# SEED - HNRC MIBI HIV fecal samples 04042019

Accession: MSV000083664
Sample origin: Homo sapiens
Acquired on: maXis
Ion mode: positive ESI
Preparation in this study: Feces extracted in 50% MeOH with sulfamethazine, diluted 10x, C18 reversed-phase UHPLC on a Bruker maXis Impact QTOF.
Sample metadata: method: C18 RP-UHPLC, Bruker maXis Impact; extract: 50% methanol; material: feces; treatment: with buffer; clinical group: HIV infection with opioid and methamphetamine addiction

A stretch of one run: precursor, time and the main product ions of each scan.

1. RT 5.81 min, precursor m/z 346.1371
{"mz_values": [136.9223, 138.9181, 154.9324, 156.9284, 172.9426, 190.9538, 192.8795, 225.1517, 261.1734, 305.1070, 323.1202, 341.1285], "intensity_values": [100, 3, 60, 5, 31, 21, 4, 7, 5, 7, 10, 7]}

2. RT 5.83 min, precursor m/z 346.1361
{"mz_values": [136.9218, 138.9182, 154.9329, 156.9294, 172.9443, 190.9538, 192.8796, 225.1514, 243.1601, 305.1107, 323.1223, 341.1351, 343.3727], "intensity_values": [100, 8, 67, 4, 28, 15, 4, 3, 3, 5, 5, 7, 3]}

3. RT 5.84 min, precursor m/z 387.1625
{"mz_values": [136.9222, 138.9199, 154.9331, 156.9280, 172.9429, 190.9536, 243.1643, 305.1083, 323.1205, 341.1324, 343.1297, 359.1395], "intensity_values": [100, 7, 65, 7, 41, 13, 4, 20, 20, 25, 3, 11]}

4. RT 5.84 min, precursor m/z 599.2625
{"mz_values": [142.9397, 311.1269, 312.1295, 313.1266, 599.2610], "intensity_values": [21, 100, 16, 8, 6]}

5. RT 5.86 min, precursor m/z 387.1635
{"mz_values": [136.9224, 138.9197, 154.9328, 172.9438, 190.9538, 225.1508, 243.1655, 261.1743, 272.8395, 305.1098, 323.1199, 341.1305, 359.1404], "intensity_values": [100, 4, 77, 39, 19, 3, 5, 3, 4, 23, 19, 23, 8]}

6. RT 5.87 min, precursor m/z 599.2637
{"mz_values": [142.9393, 311.1270, 312.1290, 313.1230, 329.1376, 599.2605], "intensity_values": [17, 100, 19, 8, 4, 6]}

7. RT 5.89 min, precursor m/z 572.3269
{"mz_values": [120.9564, 122.9560, 136.9240, 142.9388, 289.1451, 290.1483, 291.1427, 294.1279, 296.1506, 306.1295, 308.1437, 309.1470, 311.1265, 329.1398, 436.1926, 438.2068, 493.3156, 522.3065, 522.8125, 523.3126], "intensity_values": [43, 4, 4, 15, 85, 15, 4, 10, 4, 8, 25, 6, 100, 4, 7, 21, 4, 58, 27, 14]}

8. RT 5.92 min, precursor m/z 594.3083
{"mz_values": [142.9393, 311.1270, 312.1323, 313.1261, 329.1393, 444.1229, 544.3245, 544.8235, 545.3238, 552.1616], "intensity_values": [14, 100, 11, 4, 4, 5, 19, 8, 4, 4]}

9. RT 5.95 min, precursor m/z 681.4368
{"mz_values": [293.2206, 413.2650, 415.2819, 416.2854, 417.2883, 433.2922, 434.2964, 632.3745, 632.8770], "intensity_values": [10, 4, 100, 28, 3, 10, 3, 6, 4]}

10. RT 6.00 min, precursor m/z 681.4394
{"mz_values": [142.9398, 188.0972, 311.1234, 351.1257, 413.2661, 415.1735, 415.2824, 416.2855, 433.2934, 434.3029, 537.3101, 581.3723, 632.3696, 632.8726, 633.3828, 640.3323, 681.4408], "intensity_values": [5, 4, 19, 6, 7, 7, 100, 32, 11, 6, 6, 7, 24, 15, 12, 5, 6]}

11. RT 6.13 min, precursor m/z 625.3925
{"mz_values": [475.9946, 477.9882, 540.0068, 558.0147, 622.0282, 623.0325, 625.3923], "intensity_values": [3, 4, 12, 3, 100, 25, 81]}

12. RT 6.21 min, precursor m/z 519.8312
{"mz_values": [87.0453, 89.0611, 102.0683, 124.0809, 133.0865, 134.0906, 144.0774, 147.0812, 166.0910, 173.0966, 177.1124, 184.0739, 188.1030, 191.1072, 221.1388, 259.2061, 305.1582, 349.1827, 393.2091, 407.2060, 437.2358, 438.2410, 451.2291, 481.2625, 482.2685, 495.2567, 496.2610, 517.2986], "intensity_values": [12, 65, 13, 11, 100, 9, 22, 39, 18, 11, 51, 22, 8, 18, 13, 14, 19, 22, 26, 9, 38, 8, 13, 49, 12, 21, 7, 7]}

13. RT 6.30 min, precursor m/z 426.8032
{"mz_values": [90.0558, 183.1738, 223.1371, 241.1485, 243.1647, 259.1588, 260.1599, 261.1735, 266.1792, 267.1826, 268.1795, 272.2227, 277.1699, 282.1751, 284.1904, 285.1924, 300.1839, 302.2005, 303.2050, 310.1687, 311.1730, 320.2129, 328.1798, 329.1821, 346.1906, 347.1936, 355.2251, 399.2169], "intensity_values": [51, 7, 9, 17, 5, 15, 5, 4, 58, 10, 3, 11, 3, 5, 94, 13, 3, 63, 12, 63, 17, 8, 100, 21, 21, 5, 4, 10]}

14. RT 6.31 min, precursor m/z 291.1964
{"mz_values": [109.9902, 112.0443, 128.0031, 146.0138, 183.1741, 217.0495, 223.1383, 239.1272, 241.1453, 242.1515, 243.1634, 254.2123, 257.1437, 259.1601, 260.1646, 261.1784, 264.1628, 266.1798, 267.1799, 282.1749, 284.1889, 285.1924], "intensity_values": [5, 7, 10, 7, 4, 10, 27, 7, 31, 4, 8, 4, 5, 17, 4, 5, 5, 62, 5, 9, 100, 14]}

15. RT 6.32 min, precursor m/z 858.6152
{"mz_values": [316.1864, 317.1895, 757.4694, 758.4736, 759.4771], "intensity_values": [100, 17, 5, 12, 4]}

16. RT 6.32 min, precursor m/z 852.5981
{"mz_values": [133.0867, 310.1687, 311.1273, 316.1859, 328.1806, 399.2173, 581.3834, 582.3864, 752.5167, 753.5193, 757.4703, 758.4731, 759.4771], "intensity_values": [4, 5, 10, 39, 7, 3, 34, 12, 14, 8, 100, 40, 7]}

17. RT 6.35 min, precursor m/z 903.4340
{"mz_values": [89.0608, 133.0863, 175.0978, 177.1107, 233.1916, 265.1637, 277.2178, 316.1866, 609.3809, 610.3853, 801.4926, 802.5004, 803.5022, 804.5058, 805.5040, 823.5447, 824.5400, 903.4352], "intensity_values": [1, 3, 1, 1, 2, 1, 2, 2, 2, 1, 4, 16, 8, 2, 1, 1, 1, 100]}

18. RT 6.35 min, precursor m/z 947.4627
{"mz_values": [89.0604, 131.0695, 133.0866, 177.1115, 221.1384, 233.1876, 265.1656, 277.2146, 316.1835, 321.2419, 677.3806, 845.5251, 846.5268, 847.5291, 848.5361, 867.5591, 944.4901, 944.5494, 947.4609], "intensity_values": [1, 1, 2, 2, 1, 1, 1, 2, 1, 1, 1, 5, 18, 11, 3, 1, 1, 1, 100]}

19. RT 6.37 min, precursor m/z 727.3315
{"mz_values": [133.0846, 165.0921, 177.1133, 214.1532, 233.1894, 277.2144, 294.2076, 313.2767, 314.2732, 316.1869, 317.1898, 454.3001, 603.3708, 607.3785, 609.3827, 610.3825, 625.3987, 626.3932, 627.3945, 628.4008, 647.4384, 676.4065, 724.4270, 724.9135, 725.4045, 727.3307], "intensity_values": [2, 1, 1, 1, 2, 2, 1, 1, 1, 4, 1, 1, 1, 1, 1, 1, 1, 2, 2, 1, 1, 1, 1, 1, 1, 100]}

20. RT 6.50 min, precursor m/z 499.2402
{"mz_values": [86.0978, 101.0593, 102.0583, 104.1082, 121.0649, 125.0001, 184.0738, 185.0768, 238.1023, 276.1184, 280.1558, 306.1271, 313.2735, 320.1443, 321.1477, 337.1484, 338.1545, 339.1581, 346.1227, 364.1371, 380.2025, 381.2049, 406.1821, 407.1825, 478.3311, 496.3393, 497.3462, 499.2406], "intensity_values": [6, 4, 3, 16, 4, 4, 100, 7, 6, 3, 6, 4, 10, 10, 3, 4, 53, 13, 6, 5, 73, 23, 36, 9, 7, 14, 6, 7]}

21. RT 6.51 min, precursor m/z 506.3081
{"mz_values": [104.1078, 195.0025, 303.1516, 311.1280, 313.2744, 456.2663, 456.7772, 457.2711, 457.7748, 491.2923, 506.3090], "intensity_values": [3, 14, 2, 3, 9, 9, 6, 4, 3, 2, 100]}

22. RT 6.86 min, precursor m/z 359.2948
{"mz_values": [81.0711, 93.0707, 95.0865, 105.0701, 107.0867, 109.1025, 121.1017, 123.1175, 133.1008, 135.1172, 136.1200, 145.1012, 147.1170, 149.1327, 151.1113, 153.0914, 159.1145, 161.1328, 163.1124, 163.1484, 175.1482, 177.1275, 181.1204, 189.1635, 195.1393, 203.1824, 323.2750, 359.2932], "intensity_values": [51, 41, 78, 17, 82, 57, 86, 26, 36, 87, 17, 20, 44, 100, 21, 19, 18, 33, 19, 59, 24, 18, 21, 37, 27, 17, 20, 57]}

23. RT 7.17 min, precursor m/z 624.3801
{"mz_values": [477.9909, 540.0063, 558.0184, 622.0285, 624.3799], "intensity_values": [5, 11, 4, 100, 43]}

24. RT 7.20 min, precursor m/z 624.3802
{"mz_values": [477.9899, 540.0059, 558.0168, 622.0286, 624.3804], "intensity_values": [4, 11, 3, 100, 12]}

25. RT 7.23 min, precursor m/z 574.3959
{"mz_values": [87.0454, 88.0482, 89.0604, 119.0510, 121.0643, 133.0862, 147.0809, 165.0917, 175.0987, 177.1114, 191.1091, 209.1162, 219.1251, 233.1911, 234.1953, 277.2161, 278.2170, 321.2397, 343.2260, 344.2273, 427.1801, 572.0370, 574.3951], "intensity_values": [100, 10, 10, 6, 22, 23, 20, 33, 8, 7, 9, 11, 20, 57, 6, 69, 8, 11, 23, 6, 5, 6, 36]}

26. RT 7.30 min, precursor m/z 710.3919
{"mz_values": [130.0338, 165.0917, 233.1904, 234.1970, 263.1090, 277.2159, 278.2203, 651.4161, 652.4112, 707.4416, 708.4387, 710.3910], "intensity_values": [1, 1, 1, 1, 1, 1, 1, 1, 1, 2, 1, 100]}

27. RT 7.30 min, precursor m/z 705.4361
{"mz_values": [86.0076, 87.0452, 89.0618, 121.0644, 128.9532, 130.0329, 131.0377, 133.0862, 147.0814, 165.0912, 174.0589, 191.1100, 209.1161, 218.0843, 233.1915, 253.1417, 259.2100, 262.1095, 277.2166, 278.2199, 306.1308, 321.2447, 350.1574, 576.2880, 644.0074, 688.4028, 703.3818, 705.4350], "intensity_values": [44, 6, 9, 22, 6, 63, 13, 13, 14, 26, 100, 8, 12, 57, 55, 6, 8, 21, 89, 20, 11, 14, 6, 10, 9, 10, 11, 90]}

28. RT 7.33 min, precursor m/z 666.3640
{"mz_values": [128.9549, 165.0924, 174.0591, 233.1891, 234.1938, 269.0414, 277.2141, 278.2198, 339.2869, 607.3799, 608.3885, 663.4138, 664.4106, 664.4641, 666.3640], "intensity_values": [1, 1, 1, 1, 1, 1, 1, 1, 1, 2, 1, 1, 1, 1, 100]}

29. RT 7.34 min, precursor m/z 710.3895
{"mz_values": [128.9521, 133.0865, 135.0878, 165.0900, 177.1135, 233.1915, 277.2181, 278.2194, 651.4052, 707.4512, 708.4552, 710.3902], "intensity_values": [2, 2, 2, 2, 2, 3, 5, 2, 2, 5, 3, 100]}

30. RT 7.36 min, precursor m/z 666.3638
{"mz_values": [87.0432, 88.0050, 89.0609, 130.0338, 155.0125, 174.0617, 277.2170, 339.2903, 340.2966, 607.3913, 608.3732, 663.4182, 664.4098, 664.4611, 666.3636], "intensity_values": [1, 1, 1, 1, 1, 1, 4, 2, 1, 2, 1, 2, 1, 1, 100]}

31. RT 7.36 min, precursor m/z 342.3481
{"mz_values": [83.0870, 266.2826, 268.2985, 269.3040, 310.3219], "intensity_values": [7, 5, 100, 15, 10]}

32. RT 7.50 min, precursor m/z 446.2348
{"mz_values": [128.9582, 387.2519, 443.2920, 443.3321, 444.3401, 446.2350], "intensity_values": [4, 3, 3, 3, 4, 100]}

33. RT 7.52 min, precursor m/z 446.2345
{"mz_values": [159.0329, 385.1385, 443.3364, 446.2347], "intensity_values": [5, 4, 9, 100]}

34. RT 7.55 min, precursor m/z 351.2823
{"mz_values": [113.0176, 114.0276, 121.0290, 127.0336, 267.1601, 351.2825], "intensity_values": [12, 7, 3, 5, 4, 100]}

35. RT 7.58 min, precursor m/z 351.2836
{"mz_values": [113.0162, 127.0330, 285.1744, 303.1891, 351.2833], "intensity_values": [16, 8, 4, 7, 100]}

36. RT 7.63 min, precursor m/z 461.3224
{"mz_values": [112.0489, 127.0373, 223.0624, 225.0439, 281.0506, 299.0635, 375.2169, 404.2564, 405.2620, 444.2592, 461.3205], "intensity_values": [4, 8, 8, 12, 7, 11, 7, 7, 10, 8, 100]}

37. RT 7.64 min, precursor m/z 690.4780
{"mz_values": [115.0759, 116.0815, 117.0811, 121.0640, 133.0863, 159.1034, 165.0905, 191.1069, 233.1893, 234.1995, 247.1571, 259.2038, 277.2170, 278.2237, 326.3058, 534.5233, 535.5299, 550.5194, 551.5225, 552.5352, 553.5397, 687.3786, 690.4785], "intensity_values": [100, 8, 5, 6, 5, 4, 11, 4, 20, 4, 6, 4, 26, 4, 6, 4, 4, 12, 6, 49, 7, 4, 36]}

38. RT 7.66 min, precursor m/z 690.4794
{"mz_values": [115.0761, 116.0785, 133.0884, 165.0925, 191.1080, 233.1909, 277.2191, 308.2920, 326.3028, 550.5212, 552.5336, 553.5427, 690.4798], "intensity_values": [100, 10, 6, 12, 11, 16, 28, 6, 11, 18, 77, 14, 27]}

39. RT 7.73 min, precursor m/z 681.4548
{"mz_values": [681.4547], "intensity_values": [100]}

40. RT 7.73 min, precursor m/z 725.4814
{"mz_values": [722.5293, 725.4811], "intensity_values": [1, 100]}

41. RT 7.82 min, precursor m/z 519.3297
{"mz_values": [128.9541, 363.1645, 377.2997, 519.3292], "intensity_values": [2, 2, 2, 100]}

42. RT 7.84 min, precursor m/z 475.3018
{"mz_values": [163.1116, 251.0482, 252.0515, 307.1102, 308.1141, 363.1724, 364.1736, 419.2361, 475.3036], "intensity_values": [4, 45, 11, 39, 8, 31, 8, 3, 100]}

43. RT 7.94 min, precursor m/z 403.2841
{"mz_values": [89.0630, 319.1942, 337.2043, 403.2861], "intensity_values": [33, 57, 90, 100]}

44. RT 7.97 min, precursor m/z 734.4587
{"mz_values": [89.0636, 166.0926, 177.0931, 308.0972, 325.2182, 339.0835, 351.2836, 354.0800, 379.2845, 380.2872, 403.2845, 674.4230, 690.9280, 732.4190, 734.4565], "intensity_values": [2, 2, 3, 3, 3, 2, 2, 2, 13, 4, 5, 2, 4, 2, 100]}

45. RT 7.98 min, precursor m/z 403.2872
{"mz_values": [89.0649, 293.1401, 319.1991, 321.2851, 337.2089, 338.2173, 355.2225, 401.4063, 403.2873], "intensity_values": [2, 4, 9, 3, 8, 4, 3, 3, 100]}

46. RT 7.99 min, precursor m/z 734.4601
{"mz_values": [144.0783, 162.0258, 165.0943, 166.0960, 177.1147, 179.0518, 180.0531, 181.0465, 184.0727, 233.0619, 234.0719, 245.0640, 308.0954, 309.0971, 313.2779, 339.0827, 403.2845, 657.3665, 690.4350, 690.9319, 691.4426, 734.4588], "intensity_values": [4, 19, 51, 8, 5, 68, 5, 4, 5, 22, 4, 4, 100, 17, 7, 7, 5, 4, 9, 11, 4, 82]}

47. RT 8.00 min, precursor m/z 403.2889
{"mz_values": [112.0501, 222.0282, 293.1425, 319.1996, 337.2129, 355.2200, 400.4035, 401.4044, 403.2872], "intensity_values": [8, 6, 6, 8, 26, 7, 10, 9, 100]}

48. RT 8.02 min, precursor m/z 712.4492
{"mz_values": [133.0927, 177.0965, 325.2211, 574.5333, 668.4173, 668.9185, 669.4198, 712.4456], "intensity_values": [9, 8, 9, 6, 13, 9, 8, 100]}

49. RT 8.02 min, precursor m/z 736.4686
{"mz_values": [162.0252, 165.0945, 166.0993, 179.0526, 180.0538, 233.0641, 234.0644, 291.0698, 308.0962, 309.0968, 310.0927, 734.4615, 734.9611], "intensity_values": [16, 44, 6, 42, 4, 19, 4, 5, 100, 10, 6, 15, 20]}

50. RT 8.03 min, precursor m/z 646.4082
{"mz_values": [89.0632, 133.0885, 177.0921, 213.0939, 643.3882, 646.4081], "intensity_values": [3, 2, 1, 2, 1, 100]}

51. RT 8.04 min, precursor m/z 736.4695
{"mz_values": [76.0233, 133.0905, 144.0181, 162.0236, 165.0948, 166.0989, 179.0516, 180.0546, 181.0450, 215.0507, 233.0643, 245.0630, 290.0869, 306.2807, 308.0970, 309.0994, 310.0977, 313.2765, 325.2131, 339.2815, 464.2828, 733.4415, 734.4662, 734.9678], "intensity_values": [5, 5, 4, 18, 43, 8, 51, 4, 4, 3, 17, 4, 3, 4, 100, 11, 8, 4, 5, 3, 3, 4, 15, 19]}
